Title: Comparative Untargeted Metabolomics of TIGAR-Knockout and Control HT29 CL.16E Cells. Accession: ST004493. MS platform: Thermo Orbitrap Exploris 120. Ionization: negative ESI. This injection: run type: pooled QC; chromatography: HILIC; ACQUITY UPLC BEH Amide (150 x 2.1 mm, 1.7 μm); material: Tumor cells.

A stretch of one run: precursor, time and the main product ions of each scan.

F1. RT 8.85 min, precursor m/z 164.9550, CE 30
164.9548/100.0%
149.0096/6.5%
134.0232/1.2%
122.0334/1.4%
121.0294/49.3%
98.9632/19.2%

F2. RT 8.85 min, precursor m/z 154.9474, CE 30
154.9474/100.0%
137.9853/1.0%
134.9727/2.0%
121.0400/1.0%
113.0611/1.3%
85.0046/1.1%
41.9986/2.0%

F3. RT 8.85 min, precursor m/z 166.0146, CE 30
166.0145/49.6%
149.0098/32.4%
148.9735/36.4%
136.0171/8.0%
122.0337/13.1%
121.9091/5.5%
121.0295/100.0%
98.9635/25.1%
85.0405/10.7%
76.9702/9.4%
68.9958/12.6%
41.9985/6.8%

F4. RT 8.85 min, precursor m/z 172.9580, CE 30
172.9582/9.0%
156.9437/8.0%
155.9471/22.2%
154.9475/100.0%
76.9701/2.0%

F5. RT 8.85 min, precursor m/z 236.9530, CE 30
219.0069/2.7%
203.0858/50.4%
202.0788/100.0%
194.9405/9.5%
176.9294/8.8%
172.9563/3.3%
154.9477/6.2%
117.9291/4.0%
116.9286/69.4%
84.8644/2.5%
63.9765/2.5%
61.9886/2.6%

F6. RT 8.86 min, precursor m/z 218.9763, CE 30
218.9764/66.8%
203.0864/42.4%
202.0788/100.0%
189.7780/3.3%
176.9294/6.4%
120.9596/3.1%
119.0155/3.2%

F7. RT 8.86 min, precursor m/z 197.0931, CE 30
179.9845/9.3%
178.9839/100.0%
178.9276/2.3%
178.8943/2.3%
159.0098/3.4%
154.9475/14.8%
126.0562/18.0%

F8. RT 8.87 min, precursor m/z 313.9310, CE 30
227.9775/3.6%
203.0860/51.1%
202.0788/100.0%
202.0552/5.8%
201.0713/4.7%
142.1213/3.0%
118.9148/3.4%
116.9287/5.6%
90.0009/3.3%
61.9883/68.5%
56.0828/2.9%

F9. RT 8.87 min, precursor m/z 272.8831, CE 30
272.8841/21.7%
254.8731/5.3%
203.0862/46.2%
202.1018/5.2%
202.0788/100.0%
192.0425/2.8%
116.9286/75.5%
110.0362/4.1%
97.0412/4.5%
82.0777/2.9%

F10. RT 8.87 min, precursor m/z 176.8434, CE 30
176.8434/100.0%
157.0022/48.2%

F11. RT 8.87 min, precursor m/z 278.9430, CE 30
278.9432/34.9%
257.8771/4.1%
222.9270/3.6%
203.0861/48.2%
202.0788/100.0%
169.0626/5.7%
146.9345/3.3%
51.9586/3.2%

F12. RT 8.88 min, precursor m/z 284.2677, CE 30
284.2674/78.3%
260.1345/4.4%
218.9770/5.0%
203.0862/53.2%
202.0788/100.0%

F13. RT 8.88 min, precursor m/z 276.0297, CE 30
232.9255/6.1%
203.0862/47.5%
202.1022/4.6%
202.0788/100.0%
201.0709/4.6%
195.0418/5.1%
194.0575/5.5%
176.9299/3.3%
166.0620/34.2%
154.9732/3.4%
139.0781/3.3%
107.0506/2.9%
80.9654/11.0%

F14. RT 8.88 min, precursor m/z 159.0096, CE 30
159.0093/100.0%
140.0715/6.0%
134.9739/12.2%
133.0268/28.2%
132.0320/5.8%
129.0562/16.0%
119.0169/77.8%

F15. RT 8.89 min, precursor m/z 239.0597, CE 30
224.0288/7.1%
223.0561/4.5%
223.0284/91.3%
212.9220/2.8%
203.0863/43.0%
202.0788/100.0%
195.1150/4.2%
194.9409/4.0%
177.8460/2.9%
116.9285/3.9%
91.0228/6.3%
79.0409/3.2%

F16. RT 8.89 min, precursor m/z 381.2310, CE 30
381.2314/52.0%
363.8516/3.1%
331.2227/3.0%
247.2163/2.9%
203.0866/47.5%
202.1023/5.7%
202.0788/100.0%
201.0719/4.6%
160.1317/3.6%
108.9440/3.7%
96.9605/3.7%
72.9247/3.2%

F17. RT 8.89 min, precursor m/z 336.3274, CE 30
336.3270/35.5%
318.8893/9.5%
289.0820/3.4%
278.9431/4.5%
274.8818/6.2%
254.9068/5.9%
229.8605/2.9%
203.0858/50.2%
202.0788/100.0%
62.0227/4.0%

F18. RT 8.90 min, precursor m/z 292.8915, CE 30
292.8939/17.7%
275.8806/10.6%
274.8810/100.0%
274.8431/4.5%
236.1044/12.1%
221.1550/14.1%
220.1471/4.1%
203.0860/32.7%
202.0788/76.1%
126.0565/2.4%
96.9603/7.6%

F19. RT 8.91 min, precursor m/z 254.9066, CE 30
254.9065/54.8%
203.0865/58.9%
202.0788/100.0%

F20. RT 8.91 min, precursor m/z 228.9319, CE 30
206.9501/21.6%
203.0862/53.7%
203.0338/3.3%
202.0788/100.0%
201.0721/4.3%
188.9391/36.3%

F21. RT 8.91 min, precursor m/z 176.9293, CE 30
176.9292/100.0%
157.0020/26.7%
54.0016/15.7%

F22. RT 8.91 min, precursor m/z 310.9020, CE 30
292.8935/17.6%
275.8800/7.3%
274.8804/45.2%
266.1521/9.3%
207.1140/6.3%
206.9489/4.5%
204.9133/5.6%
203.0860/50.0%
202.0788/100.0%
201.0703/6.4%
188.9390/8.0%
156.0308/3.3%
144.0652/5.5%
126.0555/3.1%

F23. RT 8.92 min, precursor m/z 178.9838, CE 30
178.9837/100.0%
161.0457/7.2%
140.9786/10.6%
87.0087/6.3%
59.0217/5.1%
56.9958/11.2%
42.9721/5.4%

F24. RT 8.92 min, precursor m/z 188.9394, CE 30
188.9401/100.0%
149.8804/49.1%
70.9833/48.4%
59.9592/42.5%
56.9959/85.0%
53.9954/42.0%

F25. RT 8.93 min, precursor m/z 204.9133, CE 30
204.9136/36.3%
203.0863/50.2%
202.0788/100.0%
176.0730/6.4%
132.9894/3.6%
56.9957/24.2%

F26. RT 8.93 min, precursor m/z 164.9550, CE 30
164.9548/100.0%
149.0095/8.3%
136.0153/1.6%
122.0336/1.7%
121.0294/71.5%
98.9632/19.6%

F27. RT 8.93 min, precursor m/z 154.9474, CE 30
154.9474/100.0%
134.9731/3.0%
113.0609/1.7%
85.0044/1.6%
74.0621/1.1%
61.8967/1.3%
41.9985/2.4%

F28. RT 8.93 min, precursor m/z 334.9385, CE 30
334.9387/12.6%
316.9282/8.6%
294.9027/3.5%
254.9064/3.6%
215.0559/3.3%
203.0868/47.9%
202.0788/100.0%
166.7904/3.4%

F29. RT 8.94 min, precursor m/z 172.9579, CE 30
172.9580/9.6%
156.9436/8.1%
155.9471/22.9%
154.9474/100.0%
76.9700/2.3%

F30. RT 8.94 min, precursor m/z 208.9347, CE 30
203.0863/52.2%
202.1024/6.9%
202.0788/100.0%
198.2267/3.5%
180.1223/3.5%
125.0556/3.3%
99.0742/3.3%
71.9490/3.2%

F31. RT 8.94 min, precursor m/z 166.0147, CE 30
166.0146/69.3%
149.0097/33.0%
148.9730/24.4%
136.0174/15.0%
122.0332/18.6%
121.0295/100.0%
98.9633/22.8%
97.0409/8.9%
76.9701/14.6%
68.9958/8.6%

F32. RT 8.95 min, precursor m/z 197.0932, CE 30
197.0935/2.2%
181.0061/2.2%
179.9840/7.7%
178.9837/100.0%
178.9279/2.3%
178.8931/2.1%
159.0092/3.9%
154.9474/14.8%
126.0561/19.3%

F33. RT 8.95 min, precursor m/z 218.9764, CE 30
218.9764/62.1%
203.0865/46.3%
202.1022/4.2%
202.0788/100.0%
176.9302/7.8%
119.9758/2.4%

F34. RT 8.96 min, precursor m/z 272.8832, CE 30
272.8834/11.2%
267.0563/2.9%
254.8749/3.5%
203.0865/52.3%
202.1022/5.5%
202.0788/100.0%
116.9286/32.9%
116.0694/2.4%
110.0367/3.1%
97.0410/2.9%

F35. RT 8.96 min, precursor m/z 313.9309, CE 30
203.0861/44.8%
202.0788/100.0%
201.1106/2.7%
201.0699/3.8%
116.9288/3.9%
91.0219/2.5%
61.9883/40.8%

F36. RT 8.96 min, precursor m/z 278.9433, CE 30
278.9430/25.2%
203.0860/53.0%
202.1020/5.3%
202.0788/100.0%
169.0617/3.0%
87.0005/2.7%
80.9654/3.1%

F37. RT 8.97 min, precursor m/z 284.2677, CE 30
284.2676/81.0%
252.7345/2.6%
238.9913/2.9%
218.9757/3.8%
203.0865/48.2%
202.0788/100.0%
202.0410/3.6%

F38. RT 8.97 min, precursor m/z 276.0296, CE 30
203.0862/54.3%
202.0788/100.0%
202.0553/5.3%
201.0718/3.2%
194.0568/5.2%
166.0623/27.9%
134.0376/4.8%
80.9653/12.6%

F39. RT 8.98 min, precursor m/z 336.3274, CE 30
336.3270/40.5%
318.8855/8.7%
317.9974/2.2%
285.0636/2.3%
274.8795/6.8%
254.9056/4.0%
250.9393/2.7%
203.0858/45.3%
202.0788/100.0%
202.0552/5.4%
201.0693/4.2%
131.8906/2.7%
61.9985/2.3%
58.0297/2.9%

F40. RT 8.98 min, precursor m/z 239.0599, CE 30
224.0289/8.6%
223.0283/68.8%
212.9217/3.2%
203.0865/49.5%
202.0788/100.0%
201.0683/3.0%
195.1127/4.1%
177.1035/3.7%
116.9286/3.2%
91.0223/7.7%
78.8761/2.8%

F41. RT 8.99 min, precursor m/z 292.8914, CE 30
292.8940/13.9%
275.8806/10.8%
274.8809/100.0%
236.1054/23.4%
221.1547/23.1%
221.0322/2.5%
220.1470/7.8%
218.9766/2.2%
203.0866/8.6%
202.0788/17.9%
96.9601/10.2%
71.0139/2.1%
61.9884/2.1%

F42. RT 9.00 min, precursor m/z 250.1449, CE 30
250.1449/61.2%
232.8960/6.9%
209.8343/2.8%
203.0867/52.8%
202.1022/5.9%
202.0788/100.0%
84.9906/5.6%
82.8887/3.4%

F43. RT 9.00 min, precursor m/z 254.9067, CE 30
254.9065/36.2%
203.0865/47.9%
202.0788/100.0%

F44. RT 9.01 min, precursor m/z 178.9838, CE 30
178.9838/100.0%
154.8444/7.1%
136.0266/8.1%
108.0310/8.0%
91.9442/7.0%
56.9961/9.3%
47.0608/10.0%

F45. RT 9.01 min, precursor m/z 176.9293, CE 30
176.9300/100.0%
157.0015/36.6%
60.0762/16.8%
41.9986/36.1%

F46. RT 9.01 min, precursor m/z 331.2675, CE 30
331.2674/71.4%
313.2565/5.8%
273.0852/8.1%
256.9622/3.4%
203.0863/51.9%
202.0788/100.0%
201.0706/4.3%
190.0498/4.0%
52.0630/3.1%
51.0764/2.8%

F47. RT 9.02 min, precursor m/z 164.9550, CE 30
164.9548/97.9%
149.0096/11.5%
136.0159/2.2%
122.0331/3.6%
121.0294/100.0%
98.9632/19.6%

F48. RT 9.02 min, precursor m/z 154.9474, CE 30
154.9474/100.0%
134.9733/2.7%
113.0608/4.3%
87.1017/2.0%
71.0330/1.6%
42.0033/1.6%
41.9985/5.9%

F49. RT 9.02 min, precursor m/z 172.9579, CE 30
172.9580/9.3%
156.9436/7.8%
155.9470/22.3%
154.9473/100.0%
76.9700/2.1%

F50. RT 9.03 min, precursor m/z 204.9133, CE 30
204.9136/23.6%
203.0860/51.4%
202.0788/100.0%
185.8005/3.5%
176.0720/8.9%
87.0279/2.9%
61.9884/6.1%
56.9957/20.6%

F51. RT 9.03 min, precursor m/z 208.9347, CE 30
203.0866/53.6%
202.1021/5.8%
202.0788/100.0%
202.0551/5.5%
201.0711/4.9%
153.0329/2.8%
121.0292/4.0%
84.9907/3.6%

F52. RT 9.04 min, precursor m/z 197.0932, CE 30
197.0930/2.8%
179.9843/8.3%
178.9837/100.0%
178.9276/2.2%
178.8935/2.4%
159.0097/4.7%
154.9473/14.6%
126.0560/22.3%

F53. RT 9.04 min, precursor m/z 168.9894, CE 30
151.0231/43.8%
150.9889/72.0%
112.0405/56.1%
73.9801/41.6%
41.9985/100.0%

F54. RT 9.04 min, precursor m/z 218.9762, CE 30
218.9758/61.4%
203.0862/51.5%
202.0788/100.0%
201.0721/3.0%
176.9289/5.1%
119.9764/4.2%

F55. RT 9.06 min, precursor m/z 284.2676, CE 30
284.2677/100.0%
203.0860/40.0%
202.0788/79.6%
201.0717/2.2%

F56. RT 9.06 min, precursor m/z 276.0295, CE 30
264.8502/2.9%
203.0865/51.0%
202.0788/100.0%
201.0687/4.4%
194.9406/3.4%
194.0573/5.2%
166.0619/33.0%
134.0371/4.1%
121.0306/3.9%
80.9651/6.8%
65.0840/3.0%

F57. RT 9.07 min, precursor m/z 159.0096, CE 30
159.0094/100.0%
134.9734/21.7%
133.0271/35.8%
132.0320/15.6%
129.0558/18.5%
119.0170/81.7%
66.0099/11.9%

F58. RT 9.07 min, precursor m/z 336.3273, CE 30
336.3273/51.8%
318.8878/11.7%
317.8912/4.9%
314.9762/3.4%
274.8804/7.5%
251.2299/2.7%
209.8453/2.8%
203.0862/55.6%
202.0788/100.0%
96.9599/2.6%
58.0301/4.1%

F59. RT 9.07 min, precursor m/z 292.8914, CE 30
292.8929/6.6%
275.8817/5.6%
274.9172/3.3%
274.8812/48.9%
236.1056/19.4%
221.1551/16.4%
220.1474/8.0%
203.0864/50.7%
202.1021/4.8%
202.0788/100.0%
178.0053/2.5%
126.9239/2.6%
96.9602/11.7%

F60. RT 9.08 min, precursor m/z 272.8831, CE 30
272.8846/8.7%
254.8717/3.4%
203.0867/54.2%
202.0788/100.0%
202.0552/4.2%
192.0414/4.6%
169.8704/2.6%
116.9285/30.7%
110.0365/6.4%
97.0409/3.3%
79.9816/3.1%
61.9883/3.6%

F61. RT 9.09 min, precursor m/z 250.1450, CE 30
250.1446/56.1%
203.0859/51.3%
202.0788/100.0%
201.0707/2.8%
133.8429/2.5%
84.9908/6.3%
80.9650/4.7%
52.9776/2.6%

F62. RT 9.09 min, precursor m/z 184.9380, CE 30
166.9832/2.1%
135.9451/37.9%
121.9157/2.1%
118.9926/2.2%
114.9582/100.0%
97.0663/5.1%
56.9730/2.1%
41.9985/3.3%

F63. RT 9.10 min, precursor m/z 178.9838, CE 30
178.9842/100.0%
136.0276/15.7%
108.0092/9.0%
66.0098/12.1%
41.9986/9.1%

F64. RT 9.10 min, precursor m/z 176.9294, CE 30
176.9296/100.0%
157.0031/45.6%
119.0171/40.2%
66.0097/33.9%
52.9113/28.5%

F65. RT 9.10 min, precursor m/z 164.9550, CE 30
164.9550/77.1%
149.0097/11.0%
136.0160/2.6%
122.0333/3.0%
121.0296/100.0%
98.9633/13.7%

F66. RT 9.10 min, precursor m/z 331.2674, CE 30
331.2676/70.1%
313.2571/4.1%
256.9601/3.1%
212.1912/2.8%
203.0857/53.9%
202.0788/100.0%
201.0706/3.1%
140.9129/2.1%
93.1264/2.7%
61.9886/2.7%
53.0402/2.8%

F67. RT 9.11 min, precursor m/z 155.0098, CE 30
112.0515/47.4%
112.0412/30.5%
112.0150/30.5%
112.0042/27.7%
111.0201/42.5%
94.9811/27.4%
85.0047/33.0%
84.0091/43.7%
41.9985/100.0%

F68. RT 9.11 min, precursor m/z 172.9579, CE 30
172.9578/10.4%
156.9434/9.5%
155.9468/23.3%
154.9473/100.0%

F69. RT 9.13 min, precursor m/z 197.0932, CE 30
179.9842/8.8%
178.9837/100.0%
178.8929/2.6%
159.0093/3.8%
154.9474/13.9%
126.0561/18.8%

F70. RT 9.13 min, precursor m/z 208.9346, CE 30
203.0863/54.9%
203.0304/3.7%
202.1022/5.9%
202.0788/100.0%
201.0694/3.4%
166.0143/4.6%
121.0295/6.0%

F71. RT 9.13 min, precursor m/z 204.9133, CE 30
204.9141/18.6%
203.0860/51.0%
202.0788/100.0%
201.0687/3.1%
176.0713/8.1%
149.1687/2.8%
79.9953/3.0%
61.9885/8.3%
56.9958/18.0%

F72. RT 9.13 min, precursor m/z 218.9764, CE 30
218.9761/81.9%
203.0867/50.0%
202.1023/6.0%
202.0788/100.0%
200.9668/4.7%
176.9301/10.1%
119.9762/5.2%
87.0080/3.1%
76.9703/3.3%
61.9886/3.2%

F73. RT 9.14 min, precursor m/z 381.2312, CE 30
381.2315/100.0%
340.2033/3.4%
262.2947/2.8%
203.0857/46.1%
202.0788/84.9%
202.0555/4.8%
117.8569/2.7%
96.9600/2.5%
95.9285/2.6%
90.8987/2.7%

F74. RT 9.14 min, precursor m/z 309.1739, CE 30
309.1749/77.5%
266.1519/10.8%
247.9121/3.3%
207.1133/8.8%
203.0864/45.8%
202.0788/100.0%
195.1133/4.7%
189.0765/7.6%
171.0658/4.8%
157.0968/2.8%
150.0570/3.4%
126.0561/4.1%
96.9604/7.9%
58.0299/3.0%

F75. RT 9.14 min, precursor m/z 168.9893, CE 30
152.0000/48.9%
150.9894/84.0%
120.0074/44.7%
114.0199/57.1%
112.0404/100.0%
99.9851/47.4%
98.0248/89.0%
85.0297/48.1%
41.9985/95.5%

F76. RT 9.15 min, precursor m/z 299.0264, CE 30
299.0261/98.0%
283.9953/12.0%
282.9949/83.2%
266.9633/5.9%
253.2551/3.8%
241.0848/9.7%
203.0858/48.1%
202.0788/100.0%
150.9884/4.2%

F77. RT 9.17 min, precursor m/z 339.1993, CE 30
328.3248/3.2%
299.0270/10.5%
248.2946/3.8%
203.0860/47.7%
202.0788/100.0%
119.0172/7.1%
61.9882/6.3%

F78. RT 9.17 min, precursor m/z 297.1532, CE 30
297.1531/100.0%
279.2300/3.8%
241.0860/10.4%
203.0862/44.7%
202.0788/93.1%
170.7880/3.2%
132.1651/3.1%
117.0416/3.3%
62.0931/2.8%

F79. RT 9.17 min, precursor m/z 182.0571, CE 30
159.0097/21.2%
139.0769/2.9%
138.0558/2.1%
112.9612/100.0%
112.0407/2.5%

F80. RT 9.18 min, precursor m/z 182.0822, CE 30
159.0096/18.3%
139.0764/2.8%
138.0564/2.8%
112.9611/100.0%
54.9755/2.8%

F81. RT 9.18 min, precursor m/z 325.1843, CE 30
203.0859/52.1%
202.0788/100.0%
202.0575/2.2%
201.0710/3.2%
183.0115/4.3%
129.0678/3.6%
108.0444/3.4%
61.9884/4.8%
56.0456/3.4%

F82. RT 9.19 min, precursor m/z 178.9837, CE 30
178.9840/100.0%
136.0271/13.7%
108.9340/5.1%
78.9594/7.1%
66.0098/12.3%
41.9986/5.1%

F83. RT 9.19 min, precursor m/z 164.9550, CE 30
164.9548/34.7%
149.0094/6.4%
121.0294/100.0%
98.9631/7.2%
41.9986/2.7%

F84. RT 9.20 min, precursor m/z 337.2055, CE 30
337.2068/100.0%
319.8841/2.2%
318.8877/9.4%
274.8799/3.8%
222.1264/2.0%
203.0864/22.9%
202.0788/51.0%
202.0551/2.5%
96.9603/7.5%
53.9953/1.5%

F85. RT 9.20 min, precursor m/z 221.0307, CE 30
221.0306/90.3%
203.0862/26.9%
202.0788/61.0%
202.0550/3.9%
196.9945/3.5%
179.9857/2.8%
179.0040/3.6%
178.9837/100.0%
78.9590/2.3%
71.0506/2.2%

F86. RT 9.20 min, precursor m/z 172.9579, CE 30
172.9580/7.7%
156.9438/8.1%
155.9469/22.9%
154.9473/100.0%

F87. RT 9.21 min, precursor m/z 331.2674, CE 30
331.2678/100.0%
313.2570/6.7%
273.0861/5.0%
203.0858/51.4%
202.0788/96.2%
201.0687/3.4%
132.9637/2.9%
73.9765/2.9%

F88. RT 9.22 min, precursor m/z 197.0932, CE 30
197.0943/2.1%
179.9837/8.8%
178.9835/100.0%
154.9472/14.3%
126.0559/17.2%

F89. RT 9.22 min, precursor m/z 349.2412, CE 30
349.2429/80.2%
261.2227/3.9%
203.0859/49.5%
202.1020/5.1%
202.0788/100.0%
202.0552/5.7%
201.0698/4.8%
192.8524/3.1%
156.0896/2.8%
139.8366/2.4%
96.9603/6.0%
80.9655/3.0%
57.9759/3.3%
56.0697/2.8%

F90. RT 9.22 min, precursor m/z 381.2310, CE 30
381.2315/100.0%
362.8501/0.9%
341.1989/1.0%
340.2034/1.7%
326.8633/0.7%
256.9612/0.6%
203.0864/4.5%
202.0788/8.7%
126.0560/0.8%
122.9761/0.5%
96.9601/4.3%
61.9883/0.8%

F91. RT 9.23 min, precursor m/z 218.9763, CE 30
218.9761/54.3%
203.0865/46.8%
202.1021/5.7%
202.0788/100.0%
176.9290/5.3%
137.9869/5.0%
119.9762/6.5%
90.9386/2.4%
